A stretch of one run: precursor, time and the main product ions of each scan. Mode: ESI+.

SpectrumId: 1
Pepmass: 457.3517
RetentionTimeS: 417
mz: [156.0868, 162.1496, 169.9353, 175.0112, 177.1530, 184.8915, 214.8745, 231.9410, 233.8910, 240.7342, 261.1187, 271.2461, 296.1716, 301.8708, 313.1998, 314.3844, 324.8918, 331.2001, 338.1470, 347.1769, 358.8398, 361.3362, 379.1271, 417.0435, 417.8568, 418.3207, 455.4277, 457.3451]
RelativeIntensity: [82, 78, 63, 102, 83, 67, 80, 82, 91, 85, 59, 76, 61, 76, 63, 69, 83, 80, 67, 57, 76, 96, 69, 67, 98, 80, 76, 999]

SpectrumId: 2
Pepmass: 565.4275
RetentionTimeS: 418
mz: [129.9874, 141.9623, 154.0965, 156.8137, 171.0319, 197.1305, 199.0830, 209.0043, 310.2025, 311.8769, 314.3421, 326.8786, 331.8669, 364.8746, 370.6647, 375.2540, 383.6826, 397.0678, 412.3542, 424.2973, 520.4311, 522.3341, 530.2388, 562.4273, 563.2441, 563.3713, 563.4662, 565.4214]
RelativeIntensity: [379, 410, 389, 463, 484, 410, 358, 473, 337, 337, 337, 473, 473, 421, 631, 326, 379, 358, 463, 347, 358, 410, 463, 358, 526, 999, 421, 936]

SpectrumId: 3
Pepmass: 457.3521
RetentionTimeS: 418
mz: [94.0725, 99.0377, 100.9583, 123.0923, 135.1154, 144.1142, 158.1074, 186.0896, 186.9975, 217.8577, 219.1757, 236.9877, 258.1810, 261.1348, 262.1263, 269.8548, 285.1107, 300.7687, 302.1441, 313.2209, 336.0532, 347.2881, 350.3995, 368.2469, 400.7249, 400.8086, 455.1771, 457.3482]
RelativeIntensity: [79, 91, 77, 61, 167, 65, 82, 97, 63, 86, 79, 65, 95, 104, 75, 86, 70, 68, 61, 75, 63, 70, 75, 84, 63, 66, 66, 999]

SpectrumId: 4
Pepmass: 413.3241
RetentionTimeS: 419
mz: [93.0637, 109.1056, 138.0765, 138.9877, 142.9862, 158.9594, 159.0247, 160.1032, 160.1334, 165.1872, 200.2445, 202.1246, 203.1843, 208.1133, 215.1021, 219.1256, 220.1787, 277.1585, 284.8788, 294.2088, 327.1449, 332.1316, 355.2220, 358.8285, 366.2026, 387.1562, 396.3186, 413.3203]
RelativeIntensity: [148, 183, 120, 144, 148, 151, 123, 109, 176, 141, 148, 183, 169, 165, 176, 179, 106, 148, 130, 120, 165, 127, 116, 123, 148, 134, 134, 999]

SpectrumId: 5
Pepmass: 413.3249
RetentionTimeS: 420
mz: [109.0931, 111.1168, 135.1105, 137.1542, 140.0079, 143.8466, 148.0471, 172.1059, 174.1302, 178.1717, 186.1140, 201.1495, 209.0129, 215.1488, 216.0693, 236.1335, 275.0584, 300.0960, 301.1324, 304.1157, 330.2408, 334.2458, 351.8800, 384.1387, 395.2415, 396.4334, 411.1707, 411.2878]
RelativeIntensity: [693, 500, 838, 886, 773, 709, 677, 742, 629, 596, 629, 516, 500, 983, 596, 612, 516, 629, 790, 500, 709, 757, 999, 596, 596, 548, 500, 580]

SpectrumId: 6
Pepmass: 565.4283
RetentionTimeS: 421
mz: [177.1397, 184.8887, 198.1265, 206.9520, 224.8844, 256.7981, 284.8351, 291.1137, 299.2725, 316.9657, 337.0864, 361.2642, 371.3393, 379.2316, 383.2576, 391.1765, 401.1990, 447.2459, 491.1735, 511.2817, 522.3897, 523.4592, 525.3918, 562.5074, 563.3101, 563.3638, 563.5180, 565.4250]
RelativeIntensity: [235, 212, 206, 182, 229, 259, 270, 194, 188, 182, 259, 212, 182, 188, 188, 194, 259, 317, 259, 212, 259, 200, 194, 212, 200, 999, 235, 276]

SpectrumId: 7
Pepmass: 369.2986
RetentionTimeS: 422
mz: [117.0581, 117.9815, 121.0998, 155.0888, 158.9870, 171.1048, 197.1305, 198.7938, 199.1420, 205.1807, 214.1107, 226.1846, 238.9956, 262.8712, 281.1522, 298.1236, 369.2931]
RelativeIntensity: [175, 200, 141, 205, 195, 161, 214, 88, 175, 253, 288, 239, 166, 166, 132, 224, 999]

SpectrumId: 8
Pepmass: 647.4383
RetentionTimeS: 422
mz: [184.0750, 184.8833, 186.9730, 197.0997, 197.9837, 231.2171, 259.1188, 296.0893, 323.1398, 325.2877, 348.2419, 359.1942, 372.2680, 373.2940, 399.2520, 401.3027, 428.9713, 447.2165, 481.2685, 487.3259, 487.7654, 496.4099, 524.0332, 571.8593, 602.4177, 611.5183, 645.5047, 647.4301]
RelativeIntensity: [191, 157, 153, 183, 208, 183, 166, 136, 166, 196, 153, 170, 140, 145, 128, 123, 115, 221, 136, 136, 115, 119, 136, 162, 191, 153, 149, 999]

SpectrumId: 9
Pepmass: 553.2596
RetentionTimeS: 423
mz: [117.9600, 134.0602, 149.0296, 151.1607, 176.9492, 187.0684, 194.1658, 225.0428, 259.0453, 264.9892, 280.2154, 295.0835, 327.2819, 351.1825, 362.1881, 385.4547, 409.1516, 419.1765, 420.1891, 456.0738, 525.2645, 528.2519, 532.8500, 550.6323, 551.2892, 551.3538, 551.4369, 553.2540]
RelativeIntensity: [128, 132, 101, 83, 105, 88, 117, 132, 157, 97, 117, 101, 92, 112, 83, 112, 88, 198, 85, 130, 92, 110, 108, 213, 94, 105, 159, 999]

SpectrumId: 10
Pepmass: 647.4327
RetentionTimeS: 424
mz: [82.0676, 123.0990, 132.0789, 136.0819, 184.8906, 188.0797, 227.0117, 241.1019, 243.0932, 247.1878, 274.7848, 299.8515, 317.2318, 327.8439, 347.0955, 358.7759, 367.1976, 370.8527, 375.2927, 393.3251, 393.4831, 422.8270, 472.2039, 505.2516, 568.4760, 601.4122, 645.4294, 647.4302]
RelativeIntensity: [182, 163, 215, 177, 205, 220, 177, 210, 177, 148, 163, 139, 148, 139, 253, 186, 139, 158, 167, 163, 148, 158, 205, 205, 177, 148, 177, 999]

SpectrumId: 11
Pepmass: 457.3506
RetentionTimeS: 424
mz: [133.0643, 145.1079, 162.1371, 167.8584, 177.9302, 184.8876, 187.0249, 206.2000, 230.8876, 248.9370, 251.0233, 257.2196, 259.1544, 275.2767, 286.1672, 297.1557, 305.8400, 315.2075, 318.2785, 339.1252, 370.1786, 396.2556, 416.2192, 454.3414, 455.3049, 455.3517, 455.4579, 457.3465]
RelativeIntensity: [88, 105, 110, 86, 157, 88, 91, 77, 94, 77, 135, 86, 119, 99, 94, 121, 80, 99, 91, 91, 144, 116, 77, 108, 86, 94, 102, 999]

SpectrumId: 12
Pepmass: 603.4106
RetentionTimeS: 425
mz: [117.0883, 136.1516, 203.1433, 206.2114, 208.0102, 219.2172, 221.1782, 245.2267, 258.2037, 259.1960, 267.2393, 324.1140, 334.7959, 366.2715, 377.8303, 402.8157, 457.2733, 523.3688, 543.9659, 547.3365, 557.4169, 561.4135, 564.3032, 566.3144, 570.5898, 584.4170, 587.4087, 603.4087]
RelativeIntensity: [164, 125, 102, 141, 168, 112, 122, 145, 115, 131, 108, 151, 99, 122, 131, 125, 158, 102, 108, 118, 95, 135, 131, 122, 99, 102, 138, 999]

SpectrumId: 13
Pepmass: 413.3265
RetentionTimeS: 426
mz: [46.0466, 98.9605, 109.1015, 163.1447, 170.0988, 175.1429, 177.1743, 186.1331, 191.1271, 218.1899, 245.9595, 248.2027, 273.0389, 275.0761, 291.1683, 291.7799, 301.1418, 302.1788, 330.1000, 331.2147, 335.1528, 370.2205, 371.2207, 373.1674, 388.7636, 410.3683, 411.2806, 413.3248]
RelativeIntensity: [94, 112, 163, 115, 115, 120, 94, 117, 100, 100, 92, 129, 89, 112, 89, 137, 97, 97, 92, 94, 100, 103, 146, 103, 169, 97, 97, 999]

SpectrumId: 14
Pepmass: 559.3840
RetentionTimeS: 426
mz: [122.0941, 184.9971, 193.0774, 226.9577, 227.0537, 259.0806, 277.2051, 298.8322, 321.1467, 324.9744, 325.2364, 337.1415, 361.2683, 382.9424, 422.7861, 447.2168, 450.2439, 453.2601, 464.8716, 510.8367, 515.1597, 515.3405, 517.3303, 519.3241, 556.4678, 556.5383, 557.4637, 559.3799]
RelativeIntensity: [103, 151, 107, 136, 114, 129, 187, 107, 118, 173, 154, 213, 121, 143, 180, 107, 231, 132, 165, 118, 158, 136, 143, 129, 118, 169, 147, 999]

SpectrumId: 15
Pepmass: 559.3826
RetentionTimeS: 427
mz: [107.9714, 114.9509, 122.0940, 172.8405, 184.8942, 191.1380, 207.0180, 240.1417, 252.1312, 305.2310, 308.2846, 319.2021, 321.8103, 323.1578, 338.2422, 377.2499, 390.2876, 391.3853, 489.2876, 509.5193, 515.3221, 527.8126, 537.3939, 544.4808, 556.5005, 557.4019, 557.4574, 559.3905]
RelativeIntensity: [427, 266, 379, 338, 282, 379, 314, 258, 306, 290, 370, 290, 330, 338, 290, 274, 290, 314, 314, 379, 370, 306, 435, 306, 290, 314, 266, 999]

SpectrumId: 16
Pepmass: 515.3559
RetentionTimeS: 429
mz: [62.0059, 160.1183, 171.1178, 175.1138, 184.8887, 207.2127, 209.0906, 217.0799, 220.1432, 221.9631, 251.0420, 271.2264, 307.1987, 326.1269, 345.1883, 391.0664, 409.2037, 454.3367, 471.3650, 476.3821, 477.3029, 512.6959, 512.8356, 513.3360, 513.3992, 513.4324, 513.5255, 515.3530]
RelativeIntensity: [293, 209, 192, 237, 203, 305, 248, 220, 181, 192, 198, 203, 209, 192, 226, 220, 186, 209, 237, 265, 231, 260, 175, 198, 220, 186, 215, 999]

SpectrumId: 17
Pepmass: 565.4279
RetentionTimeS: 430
mz: [161.1348, 182.0876, 184.8914, 202.9034, 231.0113, 254.9388, 279.1634, 280.1285, 287.1305, 312.3303, 316.1335, 343.2606, 362.2901, 365.3156, 407.1970, 422.3193, 445.2656, 470.3542, 472.9607, 478.7262, 507.3604, 523.3681, 525.2822, 546.4933, 562.4365, 562.6819, 563.3682, 565.4208]
RelativeIntensity: [298, 246, 291, 239, 350, 253, 268, 239, 365, 313, 328, 320, 239, 216, 239, 216, 306, 261, 224, 336, 216, 313, 336, 343, 336, 507, 999, 581]

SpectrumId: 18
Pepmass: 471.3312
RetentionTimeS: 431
mz: [107.0866, 121.0954, 168.1400, 190.0856, 200.8872, 201.1468, 204.9385, 208.1248, 216.1016, 237.0949, 248.7892, 287.1812, 289.1882, 309.1203, 314.9352, 317.8097, 343.2571, 354.0714, 359.2131, 373.2711, 385.3139, 392.3230, 429.3013, 432.2590, 457.2346, 469.3493, 469.3820, 471.3262]
RelativeIntensity: [266, 206, 230, 159, 159, 202, 151, 139, 139, 143, 194, 147, 186, 155, 163, 174, 234, 155, 159, 202, 194, 143, 170, 262, 166, 151, 174, 999]

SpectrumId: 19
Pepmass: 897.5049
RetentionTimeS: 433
mz: [139.1146, 169.0777, 177.1665, 183.0748, 185.0700, 226.9548, 240.1265, 257.1239, 295.1555, 304.9566, 305.1756, 311.1581, 329.1571, 329.1998, 330.2207, 385.2440, 397.2626, 414.2766, 431.1954, 474.8288, 475.2929, 497.2597, 521.2766, 613.3267, 698.6082, 753.4087, 754.4091, 897.5011]
RelativeIntensity: [181, 144, 172, 140, 131, 119, 178, 125, 181, 134, 140, 134, 134, 134, 190, 122, 131, 137, 147, 122, 144, 156, 162, 137, 159, 197, 231, 999]

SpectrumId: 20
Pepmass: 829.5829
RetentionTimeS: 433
mz: [115.9904, 129.9875, 135.0970, 139.1099, 142.1167, 160.0128, 184.9891, 301.2180, 304.1439, 316.9697, 486.7775, 495.0812, 568.3624, 638.0937, 649.4406, 687.4499, 716.4476, 717.4482, 717.4933, 719.4565, 726.4776, 727.4972, 746.0485, 754.4875, 755.5032, 756.5048, 813.5833, 827.4425]
RelativeIntensity: [235, 293, 344, 235, 274, 248, 274, 235, 280, 280, 363, 267, 235, 242, 280, 337, 248, 407, 274, 255, 363, 242, 248, 452, 999, 522, 242, 255]

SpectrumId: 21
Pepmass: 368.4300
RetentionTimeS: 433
mz: [65.9811, 107.0820, 111.0309, 116.0590, 134.1064, 140.8997, 147.1236, 172.1062, 178.9645, 202.8612, 214.0848, 216.1574, 241.1268, 243.1367, 253.1786, 265.0250, 265.1449, 268.9926, 281.1993, 297.2381, 311.1290, 324.1069, 324.3434, 328.8105, 352.2652, 352.3025, 353.1473, 366.2640]
RelativeIntensity: [666, 916, 966, 883, 949, 533, 716, 599, 683, 666, 566, 649, 583, 516, 799, 699, 616, 999, 649, 566, 533, 583, 583, 516, 683, 583, 683, 850]

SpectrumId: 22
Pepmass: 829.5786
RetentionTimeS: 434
mz: [243.1350, 263.8761, 283.1619, 285.2018, 320.0138, 356.8749, 377.0919, 383.2504, 391.2126, 471.2792, 488.6984, 491.3022, 508.8328, 526.3693, 556.3556, 625.3528, 685.4511, 687.4396, 695.3873, 699.4029, 716.4187, 754.4926, 755.5018, 756.2763, 756.5054, 772.5255, 783.6010, 829.5852]
RelativeIntensity: [207, 244, 292, 229, 244, 223, 244, 292, 271, 223, 234, 239, 244, 255, 250, 260, 229, 260, 255, 255, 388, 319, 999, 218, 739, 218, 213, 218]

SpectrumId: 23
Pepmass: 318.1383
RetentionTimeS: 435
mz: [100.9964, 104.0474, 105.0726, 114.0097, 115.0172, 122.0655, 122.0897, 133.0990, 134.0926, 136.0830, 138.0883, 139.0888, 141.0218, 142.0284, 143.0169, 148.1248, 149.0126, 161.0965, 162.0990, 173.0867, 178.1185, 184.8916, 186.1142, 203.1618, 229.1369, 252.0240, 257.0919, 274.0332]
RelativeIntensity: [94, 89, 162, 420, 94, 87, 89, 209, 100, 130, 92, 111, 999, 183, 192, 96, 94, 132, 94, 109, 170, 94, 94, 100, 117, 92, 92, 89]

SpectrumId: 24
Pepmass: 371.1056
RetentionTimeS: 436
mz: [129.0656, 131.0790, 149.1001, 156.0969, 168.0518, 174.1435, 176.1348, 178.1852, 185.1272, 207.0038, 208.0331, 214.8397, 218.1165, 238.1536, 250.9697, 267.0019, 267.0669, 268.9828, 283.0379, 283.2623, 287.1410, 290.9884, 299.0663, 313.1930, 339.0886, 368.4229, 369.4121, 369.4559]
RelativeIntensity: [200, 255, 280, 225, 170, 170, 160, 205, 240, 205, 200, 195, 200, 175, 250, 190, 180, 175, 205, 260, 175, 170, 205, 220, 170, 999, 190, 230]

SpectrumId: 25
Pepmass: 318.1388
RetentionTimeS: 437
mz: [85.0403, 105.0017, 105.0697, 111.9661, 114.0125, 116.0101, 117.0151, 120.9510, 121.0736, 121.1021, 128.9955, 131.0607, 133.0754, 138.0890, 140.9186, 141.0207, 142.0250, 143.0179, 146.0669, 148.0787, 150.1226, 154.0200, 161.0954, 163.1015, 178.1251, 179.1375, 180.1005, 230.0808]
RelativeIntensity: [103, 126, 164, 95, 362, 294, 105, 88, 109, 93, 99, 95, 95, 93, 105, 999, 156, 364, 93, 101, 93, 114, 315, 90, 128, 103, 99, 101]

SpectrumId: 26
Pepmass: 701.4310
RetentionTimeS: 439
mz: [153.0927, 162.9084, 184.8889, 201.1018, 209.1628, 243.1181, 245.9784, 279.1604, 338.1839, 356.0631, 357.1681, 362.3019, 432.2593, 483.2839, 485.1321, 588.4366, 589.3146, 590.3022, 590.3368, 618.4091, 644.3328, 645.3708, 646.3728, 646.4136, 657.4358, 698.9343, 698.9974, 701.4337]
RelativeIntensity: [303, 316, 259, 316, 234, 234, 285, 297, 291, 234, 367, 247, 253, 285, 240, 228, 436, 228, 285, 278, 234, 999, 386, 234, 525, 360, 303, 341]

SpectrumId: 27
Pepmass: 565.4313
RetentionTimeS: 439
mz: [78.0838, 107.0881, 111.0437, 163.0812, 171.0008, 175.1483, 184.8828, 226.9518, 235.1073, 241.1762, 247.0565, 288.2263, 301.1177, 301.1799, 310.3115, 320.1774, 357.2772, 365.1677, 437.3474, 495.0811, 503.3031, 521.3615, 522.3994, 523.3868, 525.4106, 562.3428, 563.3714, 565.4324]
RelativeIntensity: [228, 274, 295, 202, 254, 217, 274, 217, 186, 217, 186, 300, 181, 217, 181, 280, 197, 207, 212, 223, 207, 207, 243, 176, 233, 305, 999, 559]

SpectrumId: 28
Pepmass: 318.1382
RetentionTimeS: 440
mz: [88.0546, 100.9944, 114.0081, 115.0152, 116.0084, 119.0824, 121.0671, 122.1007, 134.0995, 135.1363, 139.0958, 141.0219, 142.0328, 143.0168, 144.0216, 146.0657, 148.1151, 151.0849, 161.0943, 162.0965, 163.1057, 164.1020, 169.1088, 178.1215, 216.0374, 260.1229, 269.0448, 303.1104]
RelativeIntensity: [144, 150, 343, 153, 160, 131, 127, 137, 140, 131, 137, 999, 274, 447, 134, 140, 147, 144, 480, 134, 271, 137, 150, 153, 134, 134, 150, 140]

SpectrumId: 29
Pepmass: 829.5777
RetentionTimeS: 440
mz: [192.0225, 332.3289, 559.9337, 687.4387, 700.4400, 715.4301, 716.4501, 717.4464, 717.4993, 718.4404, 718.4816, 726.4944, 727.5070, 729.5385, 741.4598, 754.4966, 755.4969, 756.5025, 757.4901, 758.5105, 758.5876, 772.4870, 773.5063, 774.4924, 775.5154, 811.5688, 812.5742, 813.5847]
RelativeIntensity: [101, 91, 96, 145, 91, 118, 229, 123, 123, 263, 115, 130, 175, 91, 99, 166, 999, 703, 219, 103, 97, 106, 229, 106, 115, 121, 142, 106]

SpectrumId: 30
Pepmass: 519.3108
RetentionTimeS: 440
mz: [133.0666, 140.8926, 177.1611, 191.1905, 236.2011, 239.2360, 243.1306, 248.9056, 271.2398, 277.2648, 282.8470, 289.1377, 295.1315, 326.3034, 331.1243, 354.1953, 361.1776, 376.1609, 391.0826, 469.6559, 479.3759, 499.4972, 512.9128, 514.8799, 516.3126, 517.3597, 517.4498, 519.3083]
RelativeIntensity: [164, 168, 160, 172, 222, 183, 265, 172, 172, 211, 168, 156, 238, 156, 152, 160, 172, 172, 152, 211, 152, 187, 199, 156, 176, 324, 168, 999]

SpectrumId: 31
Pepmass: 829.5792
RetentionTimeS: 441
mz: [113.0576, 165.1439, 243.1387, 244.1371, 372.2878, 410.3565, 592.4265, 593.4879, 661.3866, 686.4175, 715.4333, 716.4337, 717.4302, 717.4495, 726.4839, 726.5125, 730.5281, 740.4994, 754.5014, 755.5001, 756.5058, 757.5013, 758.5189, 772.4922, 773.5011, 774.5120, 811.5544, 829.5751]
RelativeIntensity: [156, 118, 277, 126, 118, 118, 156, 123, 123, 118, 287, 181, 219, 171, 141, 138, 118, 121, 184, 999, 856, 310, 133, 174, 297, 279, 169, 398]

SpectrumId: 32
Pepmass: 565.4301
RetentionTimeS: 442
mz: [119.0368, 139.0583, 163.1117, 205.1582, 206.2000, 211.8136, 212.0599, 247.9082, 289.1716, 290.1030, 291.1617, 299.2970, 313.2037, 313.2757, 390.2447, 410.1710, 421.1633, 460.2746, 467.4889, 498.2970, 517.1587, 524.3711, 529.4468, 551.5452, 562.8575, 563.2826, 563.3768, 563.4703]
RelativeIntensity: [308, 383, 341, 400, 308, 358, 308, 291, 283, 766, 350, 449, 391, 400, 308, 300, 358, 316, 300, 374, 333, 300, 408, 300, 408, 333, 999, 391]

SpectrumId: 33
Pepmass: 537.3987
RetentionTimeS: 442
mz: [121.0956, 135.1201, 160.1236, 162.1320, 218.1194, 224.2226, 268.2652, 279.1372, 301.6845, 321.9499, 357.9585, 363.1955, 385.4628, 393.1517, 439.2100, 439.4185, 441.3733, 454.2100, 494.3489, 495.3647, 496.2967, 496.5614, 497.2885, 498.2917, 499.2794, 499.3149, 514.2931, 537.4044]
RelativeIntensity: [90, 73, 74, 59, 90, 71, 68, 85, 78, 65, 65, 74, 65, 63, 73, 79, 63, 62, 81, 73, 999, 73, 174, 149, 60, 67, 63, 119]

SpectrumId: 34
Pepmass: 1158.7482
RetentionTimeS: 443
mz: [258.0565, 405.4242, 476.3112, 495.1120, 495.5727, 496.2943, 497.2980, 498.2923, 685.4327, 685.5175, 686.4387, 687.4395]
RelativeIntensity: [44, 46, 42, 42, 42, 999, 308, 50, 759, 43, 298, 124]

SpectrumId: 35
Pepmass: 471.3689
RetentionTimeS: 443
mz: [108.0914, 127.0251, 139.0629, 147.1148, 150.0689, 161.1375, 174.0390, 191.1464, 215.8940, 229.1880, 230.0989, 250.0636, 250.1411, 251.0832, 286.8813, 287.2590, 301.1798, 306.1240, 306.1650, 313.2212, 315.2640, 362.1853, 363.2003, 363.2571, 418.2470, 419.2508, 469.4660, 471.3691]
RelativeIntensity: [125, 87, 93, 155, 101, 111, 83, 91, 157, 143, 149, 999, 107, 218, 95, 99, 89, 922, 188, 83, 109, 789, 157, 105, 105, 115, 109, 345]

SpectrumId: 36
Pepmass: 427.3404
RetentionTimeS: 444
mz: [96.0402, 114.0968, 141.0603, 163.1624, 169.0517, 174.0909, 176.9782, 178.9670, 179.1507, 185.1189, 202.1586, 225.1472, 244.1804, 268.1932, 279.1735, 287.1812, 303.1933, 303.7168, 308.2042, 317.2281, 339.2863, 341.0593, 361.2227, 372.2567, 403.1710, 408.2823, 424.3309, 427.3398]
RelativeIntensity: [267, 241, 230, 298, 209, 214, 162, 293, 188, 261, 225, 204, 460, 235, 178, 220, 251, 225, 162, 199, 167, 157, 199, 188, 230, 188, 152, 999]

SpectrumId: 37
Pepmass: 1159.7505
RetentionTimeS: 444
mz: [184.8861, 250.1725, 357.2092, 359.1264, 410.3601, 412.3380, 416.7022, 431.7544, 433.2361, 442.7202, 485.2721, 487.8491, 492.4934, 496.2985, 497.2962, 498.4955, 499.3812, 500.3863, 500.4358, 501.2286, 501.4381, 516.3347, 573.4550, 576.3469, 685.4351, 686.4350, 687.4318, 830.3870]
RelativeIntensity: [212, 232, 188, 265, 222, 208, 208, 208, 261, 222, 212, 188, 256, 864, 709, 222, 188, 203, 193, 198, 217, 193, 203, 227, 999, 483, 333, 217]

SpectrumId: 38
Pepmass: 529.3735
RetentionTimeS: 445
mz: [105.1241, 108.9519, 121.1021, 123.1199, 144.0760, 148.1150, 154.0225, 160.0983, 164.9981, 184.8875, 191.1629, 193.1604, 213.1888, 219.1788, 230.0747, 252.8841, 254.1643, 254.8788, 265.1100, 293.1823, 303.1727, 319.1099, 338.9016, 459.3611, 495.8829, 499.3326, 527.4204, 529.3708]
RelativeIntensity: [190, 161, 206, 190, 157, 194, 178, 165, 190, 190, 149, 149, 194, 165, 239, 149, 186, 182, 260, 178, 153, 219, 215, 194, 173, 157, 178, 999]

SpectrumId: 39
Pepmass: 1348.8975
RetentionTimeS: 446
mz: [685.3057, 685.4333, 686.4366, 686.9949, 687.4401, 688.4403]
RelativeIntensity: [46, 999, 721, 42, 161, 100]

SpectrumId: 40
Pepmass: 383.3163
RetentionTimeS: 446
mz: [105.9194, 107.0819, 130.1350, 138.1281, 147.0777, 155.0740, 157.1056, 164.8524, 177.1637, 186.0979, 196.0842, 199.9744, 222.2184, 232.1473, 257.9446, 272.2372, 273.2068, 284.1237, 287.1342, 290.1809, 348.0529, 363.2154, 366.2258, 368.1861, 381.3318]
RelativeIntensity: [699, 899, 679, 879, 919, 659, 699, 999, 919, 859, 799, 619, 659, 579, 639, 479, 639, 399, 979, 899, 679, 879, 679, 899, 439]

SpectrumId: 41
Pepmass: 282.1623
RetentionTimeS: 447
mz: [66.0458, 93.0695, 105.0425, 105.0669, 106.0688, 107.0485, 107.0840, 108.0645, 116.0504, 118.0638, 119.0841, 120.0570, 120.0988, 122.0655, 123.0819, 148.0884, 163.1138, 180.0790, 183.0724, 184.0693, 198.0929, 203.8801, 210.1407, 226.0981, 252.1121, 253.1151, 266.1289, 266.2511]
RelativeIntensity: [226, 200, 197, 277, 186, 394, 204, 182, 186, 200, 233, 616, 193, 222, 427, 204, 419, 179, 361, 262, 237, 179, 204, 999, 299, 219, 284, 182]

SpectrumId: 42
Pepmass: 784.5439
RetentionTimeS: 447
mz: [57.9404, 94.0630, 107.0696, 122.0958, 123.0949, 124.0852, 125.0655, 207.0296, 213.9217, 327.0732, 349.9231, 377.3082, 383.1281, 383.1918, 384.1426, 431.1345, 439.1555, 439.2095, 447.3600, 495.2530, 496.2690, 517.3395, 551.3215, 607.3851, 650.9476, 663.4305, 685.4584, 686.4328]
RelativeIntensity: [135, 121, 130, 999, 361, 182, 110, 105, 102, 116, 105, 110, 146, 113, 108, 113, 132, 113, 102, 119, 174, 116, 196, 110, 124, 119, 130, 168]

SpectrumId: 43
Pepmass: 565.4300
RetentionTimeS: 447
mz: [74.9054, 168.9871, 184.8872, 187.1256, 214.1575, 232.0533, 232.8666, 248.8773, 251.1463, 252.9568, 277.2946, 289.2425, 294.8614, 307.9773, 310.2974, 318.0193, 335.1528, 338.1656, 345.0296, 357.1492, 384.7752, 432.2344, 486.2154, 487.7131, 562.5363, 563.3720, 563.4429, 565.4229]
RelativeIntensity: [282, 288, 525, 231, 203, 220, 254, 198, 254, 327, 220, 209, 293, 203, 226, 265, 215, 271, 271, 327, 271, 265, 243, 203, 209, 999, 226, 310]

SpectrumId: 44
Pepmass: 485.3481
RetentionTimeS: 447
mz: [105.0302, 163.1447, 169.1476, 171.0997, 195.9699, 202.1531, 207.0381, 217.1915, 223.1004, 229.1157, 255.1362, 301.0728, 331.7112, 344.2315, 348.2200, 382.2417, 383.1723, 427.2422, 430.2423, 441.1222, 443.8184, 445.2619, 447.2253, 464.2540, 482.3493, 483.2314, 483.4108, 485.3483]
RelativeIntensity: [239, 198, 194, 166, 166, 211, 171, 198, 189, 144, 162, 207, 171, 149, 149, 171, 153, 166, 207, 194, 279, 180, 171, 158, 198, 149, 175, 999]

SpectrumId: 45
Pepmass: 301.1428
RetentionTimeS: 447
mz: [118.0724, 121.1006, 139.0606, 145.0476, 171.1041, 178.0789, 184.1076, 185.1190, 186.0843, 191.8653, 196.1092, 204.1843, 212.2391, 216.1381, 228.1106, 230.1513, 232.1837, 246.1799, 247.1875, 254.1802, 255.1489, 257.1238, 260.1325, 272.2142, 282.1211, 284.1405, 286.1503, 299.1622]
RelativeIntensity: [255, 362, 288, 268, 369, 282, 268, 275, 248, 268, 295, 288, 302, 268, 295, 999, 295, 523, 275, 255, 261, 288, 241, 295, 241, 369, 235, 302]

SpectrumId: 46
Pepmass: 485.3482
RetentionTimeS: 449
mz: [109.0973, 111.1148, 118.0962, 136.0726, 159.1026, 163.1192, 164.1147, 179.1828, 206.1542, 249.8358, 267.2067, 276.1986, 285.8675, 295.2511, 300.0066, 313.1507, 319.0565, 357.2281, 371.1977, 383.3709, 427.2297, 443.2297, 464.4297, 465.2665, 468.4402, 471.3177, 482.2867, 483.3848]
RelativeIntensity: [551, 346, 488, 362, 307, 354, 307, 307, 338, 299, 362, 338, 291, 401, 283, 393, 275, 299, 441, 338, 307, 433, 291, 283, 323, 378, 323, 999]

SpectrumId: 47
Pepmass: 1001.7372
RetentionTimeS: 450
mz: [86.0712, 151.1436, 163.1040, 236.1612, 242.1104, 289.0461, 322.9539, 337.1130, 338.2259, 339.2855, 339.3780, 340.2145, 340.2876, 341.2059, 341.2183, 344.1790, 455.3514, 463.0710, 495.2649, 511.5251, 523.2137, 551.3304, 569.0834, 607.3877, 663.4418, 685.4376, 686.4283, 687.4387]
RelativeIntensity: [57, 62, 58, 57, 57, 69, 55, 108, 59, 999, 55, 89, 307, 65, 86, 58, 55, 65, 102, 59, 59, 87, 58, 116, 117, 328, 153, 95]

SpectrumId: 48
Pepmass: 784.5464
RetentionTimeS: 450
mz: [49.9791, 71.1032, 107.0781, 122.0954, 123.0985, 124.0881, 124.1041, 125.0810, 125.1233, 132.0423, 162.0508, 214.1516, 298.1891, 320.8650, 439.2346, 495.2572, 495.3067, 501.3401, 511.3406, 551.3209, 552.3205, 607.3815, 639.4161, 663.4324, 685.4398, 686.4450, 704.3482, 725.5279]
RelativeIntensity: [94, 111, 105, 999, 197, 81, 111, 77, 76, 81, 96, 88, 87, 72, 87, 155, 88, 79, 70, 136, 120, 105, 77, 90, 123, 74, 76, 103]

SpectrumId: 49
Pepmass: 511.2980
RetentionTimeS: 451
mz: [138.8657, 143.0123, 186.1384, 193.0437, 229.1533, 242.1319, 252.0110, 252.8648, 275.1192, 277.9277, 293.1274, 294.9704, 308.8158, 309.1832, 317.0401, 318.7967, 319.2091, 337.2764, 359.6658, 361.7902, 362.2825, 399.1684, 462.4926, 468.3880, 505.3227, 508.3292, 509.3124, 511.2956]
RelativeIntensity: [125, 155, 192, 140, 262, 210, 159, 177, 243, 155, 144, 136, 151, 159, 133, 177, 125, 133, 122, 144, 122, 159, 144, 188, 151, 217, 122, 999]

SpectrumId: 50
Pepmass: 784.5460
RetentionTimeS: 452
mz: [45.0673, 49.9341, 107.0725, 110.1433, 119.0605, 122.0958, 123.0941, 124.0887, 125.1032, 131.0674, 219.1727, 320.8683, 339.2751, 378.8712, 397.7184, 439.1801, 439.2301, 442.4520, 453.7895, 495.2697, 496.3079, 551.3317, 552.3446, 604.8772, 607.3900, 663.2319, 685.4283, 686.4378]
RelativeIntensity: [101, 94, 99, 94, 120, 999, 561, 182, 110, 96, 90, 96, 112, 92, 90, 103, 153, 99, 94, 202, 94, 272, 96, 90, 267, 90, 324, 210]

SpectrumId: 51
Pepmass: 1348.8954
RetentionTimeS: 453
mz: [685.4330, 686.4370, 687.4413]
RelativeIntensity: [999, 503, 148]

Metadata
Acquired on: maXis
Preparation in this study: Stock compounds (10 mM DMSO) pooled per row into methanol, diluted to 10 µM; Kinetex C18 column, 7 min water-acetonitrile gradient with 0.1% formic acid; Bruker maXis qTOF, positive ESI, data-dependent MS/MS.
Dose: 10 µM
Run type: standard
Extract: methanol
Dataset: NIH Pharmacologically Active Library
